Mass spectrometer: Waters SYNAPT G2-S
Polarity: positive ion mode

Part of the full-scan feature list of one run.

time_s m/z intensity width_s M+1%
330 95.042 9.4e1 9 -
331 277.104 4.8e2 13 -
331 126.981 2.3e2 10 -
331 97.984 1.8e2 9 -
331 179.059 2.5e2 23 -
331 157.997 2.1e2 5 -
331 225.102 1.2e2 4 -
332 111.084 2.0e2 4 -
332 207.982 1.7e2 13 -
332 117.953 9.4e1 3 -
332 211.091 9.2e1 4 -
332 183.107 4.8e2 12 -
332 156.036 3.9e2 12 -
332 136.105 3.5e2 8 -
332 89.932 2.2e2 15 -
332 187.090 1.9e2 6 -
333 144.076 4.4e2 4 -
333 161.006 4.0e2 7 -
333 281.097 2.6e2 3 -
333 118.058 1.5e2 6 -
334 285.240 4.7e2 9 -
334 190.928 4.0e2 3 -
334 149.017 3.9e2 14 -
334 143.954 2.0e2 4 -
334 115.958 2.0e2 34 -
334 195.117 3.8e2 3 -
334 135.075 1.6e2 13 -
334 185.009 9.7e1 5 -
335 192.155 6.1e2 10 -
335 138.982 3.7e2 5 -
335 321.152 2.8e2 4 -
335 142.956 2.4e2 3 -
335 229.139 3.8e2 4 -
335 192.943 2.9e2 12 -
335 268.909 2.9e2 17 -
335 103.948 2.8e2 3 -
335 115.000 1.4e2 4 -
335 227.084 1.3e2 3 -
336 230.886 5.4e2 14 -
336 225.107 3.9e2 12 -
336 193.925 2.2e2 19 -
336 90.969 2.0e2 14 -
336 144.986 1.6e2 4 -
336 138.967 1.1e2 6 -
336 112.960 2.6e2 10 -
336 262.131 1.9e2 5 -
337 131.923 4.0e2 2 -
337 285.298 3.2e2 11 -
337 170.972 3.0e2 11 -
337 171.147 2.7e2 6 -
337 187.121 2.6e2 7 -
337 118.080 1.8e2 14 -
337 312.327 3.9e2 6 -
337 130.002 2.6e2 25 -
337 95.967 2.4e2 9 -
337 174.144 1.9e2 13 -
337 110.002 1.4e2 7 -
338 166.953 2.7e2 9 -
338 177.122 2.5e2 12 -
338 177.944 1.9e2 10 -
338 125.100 1.1e2 11 -
340 209.926 2.3e2 14 -
340 172.972 2.3e2 14 -
340 279.865 1.1e2 8 -
341 140.062 3.0e2 11 -
341 156.956 2.2e2 15 -
341 109.963 1.8e2 18 -
341 136.108 1.6e2 7 -
341 154.979 1.1e2 7 -
342 199.176 3.8e2 6 -
342 114.960 2.8e2 11 -
342 103.949 2.1e2 16 -
342 153.107 1.0e2 6 -
342 152.974 9.0e1 6 -
342 111.085 2.8e2 9 -
342 207.980 2.3e2 9 -
343 301.075 4.6e2 6 -
343 114.964 3.1e2 8 -
343 181.102 2.5e2 5 -
343 74.089 1.4e2 3 -
343 131.997 1.4e2 6 -
343 367.268 1.4e2 8 -
344 135.983 3.6e2 7 -
344 174.123 1.9e2 13 -
344 158.957 1.6e2 8 -
345 209.978 2.4e2 9 -
345 140.958 1.8e2 12 -
345 293.111 1.7e2 11 -
345 93.968 1.6e2 12 -
345 429.246 3.5e2 3 -
345 201.105 3.1e2 11 -
345 177.953 2.5e2 6 -
345 222.123 2.0e2 6 -
346 125.980 4.1e2 3 -
346 191.937 3.7e2 18 -
346 199.144 1.9e2 6 -
347 275.047 5.1e2 5 -
347 179.060 4.3e2 3 -
347 163.106 1.4e2 3 -
347 136.069 2.3e2 2 -
348 171.146 5.2e2 7 -
348 197.124 3.4e2 10 -
348 163.033 2.4e2 10 -
348 172.128 1.8e2 5 -
348 145.029 2.4e2 9 -
349 161.008 2.8e2 5 -
349 170.090 2.8e2 9 -
349 215.087 2.6e2 9 -
349 312.330 2.5e2 6 -
349 136.916 2.3e2 22 -
349 181.102 1.5e2 7 -
349 194.113 4.8e2 21 -
349 109.963 3.3e2 5 -
349 140.960 2.5e2 4 -
349 105.946 2.1e2 6 -
349 124.949 1.9e2 18 -
349 95.966 1.5e2 9 -
349 91.047 1.5e2 6 -
350 130.960 4.1e2 8 -
350 184.881 1.8e2 14 -
350 167.911 1.5e2 13 -
350 102.120 1.2e2 6 -
350 124.080 1.1e2 8 -
352 89.053 2.3e2 9 -
352 158.956 2.0e2 6 -
352 219.172 1.7e2 8 -
352 127.950 1.5e2 6 -
352 123.075 1.5e2 6 -
353 133.078 3.9e2 5 -
353 161.091 2.7e2 8 -
353 227.121 1.3e2 6 -
353 92.959 1.3e2 5 -
353 122.090 1.1e2 6 -
354 141.977 3.3e2 11 -
354 116.969 4.0e2 6 -
354 328.233 3.6e2 7 -
354 215.084 2.6e2 19 -
354 214.139 2.4e2 3 -
354 102.948 1.6e2 10 -
354 156.956 1.4e2 6 -
355 328.235 4.4e2 3 -
355 118.058 8.5e1 4 -
355 365.183 2.3e2 5 -
355 193.926 1.4e2 6 -
356 126.965 5.8e2 2 -
356 142.959 5.3e2 6 -
356 223.904 2.1e2 5 -
356 138.983 1.9e2 9 -
356 268.909 3.1e2 13 -
356 181.928 3.0e2 5 -
356 429.244 2.6e2 5 -
356 114.965 2.3e2 3 -
356 317.049 2.2e2 3 -
356 195.118 2.0e2 13 -
356 122.053 2.0e2 10 -
356 208.939 1.8e2 9 -
357 135.986 2.2e2 3 -
357 186.998 1.6e2 5 -
357 172.129 1.6e2 13 -
357 209.924 3.4e2 7 -
357 201.883 2.6e2 7 -
357 229.102 2.6e2 3 -
357 192.142 2.5e2 8 -
357 168.949 2.2e2 4 -
357 319.138 2.2e2 5 -
357 173.046 2.0e2 5 -
358 190.929 4.0e2 6 -
358 126.980 3.1e2 7 -
358 285.298 1.5e2 4 -
358 195.908 4.2e2 12 -
358 149.017 3.0e2 2 -
358 95.967 2.7e2 2 -
358 124.081 1.7e2 4 -
359 312.328 2.8e2 4 -
359 135.075 1.1e2 5 -
359 172.971 2.1e2 7 -
359 293.107 2.0e2 5 -
359 96.966 1.6e2 5 -
360 215.123 4.5e2 4 -
360 138.966 2.9e2 5 -
360 197.123 2.0e2 6 -
360 174.124 2.0e2 11 -
360 163.033 1.8e2 7 -
361 116.970 4.1e2 16 -
361 144.075 4.9e2 3 -
361 413.273 3.8e2 7 -
361 429.250 3.1e2 9 -
361 138.958 2.8e2 3 -
361 136.916 2.5e2 6 -
361 97.985 2.4e2 10 -
361 283.173 2.1e2 7 -
362 114.085 5.3e2 4 -
362 170.090 2.2e2 11 -
362 92.959 1.7e2 11 -
362 144.986 1.7e2 12 -
362 279.865 1.2e2 9 -
362 191.936 5.4e2 6 -
362 229.105 2.8e2 8 -
362 133.921 1.3e2 11 -
362 140.997 1.2e2 6 -
363 225.106 4.0e2 9 -
363 127.973 3.1e2 4 -
363 112.962 2.2e2 6 -
363 182.024 1.3e2 6 -
365 125.980 4.6e2 19 -
365 140.956 3.3e2 7 -
365 175.108 2.6e2 8 -
365 105.026 2.5e2 16 -
365 114.965 2.3e2 6 -
365 99.961 2.0e2 8 -
365 122.053 1.6e2 9 -
365 309.938 1.4e2 6 -
365 114.060 1.0e2 6 -
366 367.268 2.6e2 7 -
366 197.127 1.8e2 6 -
366 90.970 1.5e2 5 -
366 130.152 2.4e2 9 -
367 183.109 2.8e2 13 -
367 285.300 2.5e2 7 -
367 111.084 2.3e2 11 -
367 201.884 1.9e2 5 -
367 151.070 1.8e2 9 -
367 182.129 1.7e2 6 -
367 91.048 1.5e2 16 -
368 86.011 1.2e2 6 -
368 131.997 1.2e2 6 -
369 173.073 4.9e2 5 -
369 182.957 4.6e2 4 -
369 179.986 1.8e2 4 -
369 139.957 1.6e2 6 -
369 183.956 1.2e2 13 -
369 195.911 3.4e2 6 -
369 150.122 2.3e2 4 -
369 181.079 1.6e2 7 -
370 213.104 4.7e2 5 -
370 192.944 4.6e2 8 -
370 191.933 2.6e2 7 -
370 261.128 2.5e2 5 -
370 118.080 2.0e2 6 -
370 222.956 2.0e2 4 -
371 127.972 2.5e2 6 -
371 216.097 2.0e2 8 -
372 188.122 1.4e2 8 -
372 372.264 5.6e2 5 -
372 149.017 3.1e2 10 -
372 131.924 3.0e2 14 -
372 201.106 2.7e2 10 -
372 312.329 1.7e2 9 -
373 229.138 4.3e2 15 -
373 344.228 3.8e2 6 -
373 193.925 1.8e2 3 -
373 140.063 1.6e2 5 -
374 365.163 4.9e2 5 -
374 175.107 2.8e2 7 -
374 195.118 2.6e2 13 -
374 138.982 1.5e2 12 -
374 135.074 1.5e2 6 -
374 201.145 1.3e2 11 -
375 161.006 3.8e2 17 -
375 111.962 3.3e2 12 -
375 122.054 3.2e2 4 -
375 140.992 3.1e2 10 -
375 199.177 3.0e2 22 -
375 281.100 2.9e2 10 -
375 209.923 2.8e2 20 -
375 140.961 2.2e2 27 -
375 208.940 2.2e2 8 -
375 247.091 1.4e2 8 -
376 230.887 6.0e2 6 -
376 195.907 4.8e2 13 -
376 130.001 2.5e2 12 -
376 159.111 1.4e2 13 -
376 143.977 1.0e2 8 -
378 413.271 2.4e2 13 -
378 192.936 2.0e2 9 -
378 309.186 1.8e2 9 -
378 166.953 2.2e2 27 -
378 158.956 2.1e2 23 -
378 98.964 1.4e2 14 -
379 316.211 3.1e2 3 -
379 268.910 2.6e2 13 -
379 236.936 1.9e2 12 -
380 172.972 2.3e2 9 -
380 285.298 2.3e2 13 -
380 150.122 1.8e2 14 -
380 96.965 1.6e2 10 -
380 190.930 4.8e2 4 -
380 156.956 1.4e2 9 -
380 149.089 1.3e2 8 -
382 259.115 3.9e2 4 -
382 109.962 2.8e2 18 -
382 154.976 2.7e2 7 -
382 157.996 2.4e2 16 -
382 295.090 2.2e2 9 -
382 99.961 1.9e2 12 -
382 125.053 1.7e2 10 -
383 275.148 2.7e2 11 -
383 134.935 2.6e2 12 -
383 302.080 1.7e2 12 -
383 92.959 1.4e2 20 -
383 222.955 1.2e2 14 -
384 144.987 3.6e2 3 -
384 223.090 2.1e2 6 -
385 163.034 2.3e2 12 -
385 214.138 2.2e2 18 -
385 174.144 2.9e2 20 -
385 89.933 2.6e2 37 -
385 317.047 2.3e2 9 -
385 181.980 1.8e2 14 -
387 156.036 5.2e2 24 -
387 170.091 2.6e2 28 -
387 143.954 2.0e2 12 -
387 250.955 1.8e2 14 -
387 86.997 1.5e2 8 -
387 246.137 8.7e1 12 -
388 138.957 3.6e2 10 -
388 131.943 2.6e2 9 -
388 287.081 2.6e2 14 -
388 131.924 2.0e2 15 -
388 91.048 1.1e2 14 -
390 182.957 3.5e2 23 -
392 155.064 3.4e2 10 -
392 105.026 2.4e2 17 -
392 133.080 1.9e2 8 -
392 118.059 1.7e2 16 -
393 217.125 3.9e2 12 -
393 145.030 3.8e2 5 -
393 142.954 1.7e2 10 -
393 119.078 1.5e2 17 -
393 140.954 8.3e1 10 -
394 227.124 3.0e2 11 -
394 140.996 1.8e2 13 -
394 126.981 1.4e2 16 -
394 136.915 1.1e2 5 -
395 171.094 4.5e2 23 -
395 133.095 2.5e2 11 -
395 179.101 2.1e2 15 -
395 187.122 1.9e2 24 -
395 131.997 1.1e2 8 -
396 209.978 2.7e2 15 -
396 112.960 1.9e2 22 -
396 295.090 1.2e2 7 -
397 208.939 3.9e2 4 -
397 407.192 2.1e2 5 -
397 109.963 1.9e2 5 -
397 227.085 1.5e2 12 -
398 229.138 4.5e2 5 -
398 149.017 4.0e2 18 -
398 184.880 1.6e2 9 -
398 114.998 1.2e2 8 -
399 170.971 3.0e2 24 -
399 279.865 3.0e2 8 -
399 114.965 2.5e2 24 -
399 174.123 2.4e2 22 -
400 199.145 4.0e2 28 -
400 261.129 3.0e2 16 -
400 138.983 2.1e2 20 -
400 162.123 1.8e2 9 -
400 201.883 1.7e2 21 -
400 109.057 1.6e2 9 -
400 140.990 1.6e2 6 -
401 312.329 5.4e2 7 -
401 219.051 4.8e2 10 -
401 142.960 2.7e2 11 -
401 278.094 1.7e2 8 -
401 105.947 1.4e2 10 -
404 137.959 5.2e2 15 -
404 413.270 3.2e2 10 -
404 144.976 2.5e2 22 -
404 293.108 2.1e2 28 -
404 327.203 1.7e2 19 -
404 158.954 9.9e1 19 -
406 453.215 5.9e2 4 -
406 429.250 2.2e2 11 -
406 138.958 2.2e2 18 -
406 118.058 1.5e2 15 -
406 88.945 1.3e2 9 -
406 275.143 2.8e2 12 -
408 289.162 2.3e2 11 -
408 97.984 1.9e2 38 -
408 140.993 1.9e2 11 -
408 222.956 1.8e2 7 -
408 95.966 1.6e2 18 -
408 197.075 1.6e2 15 -
408 114.085 1.2e2 6 -
409 130.001 2.3e2 12 -
409 285.299 2.3e2 12 -
409 144.074 1.6e2 18 -
410 213.106 6.2e2 9 -
410 301.074 5.2e2 24 -
410 217.105 2.7e2 13 -
410 251.126 2.5e2 6 -
410 130.060 1.7e2 16 -
411 285.239 4.3e2 11 -
411 179.059 3.5e2 24 -
411 131.923 3.3e2 21 -
411 131.996 2.8e2 6 -
411 140.989 2.8e2 5 -
411 127.973 2.4e2 36 -
411 367.266 1.5e2 13 -
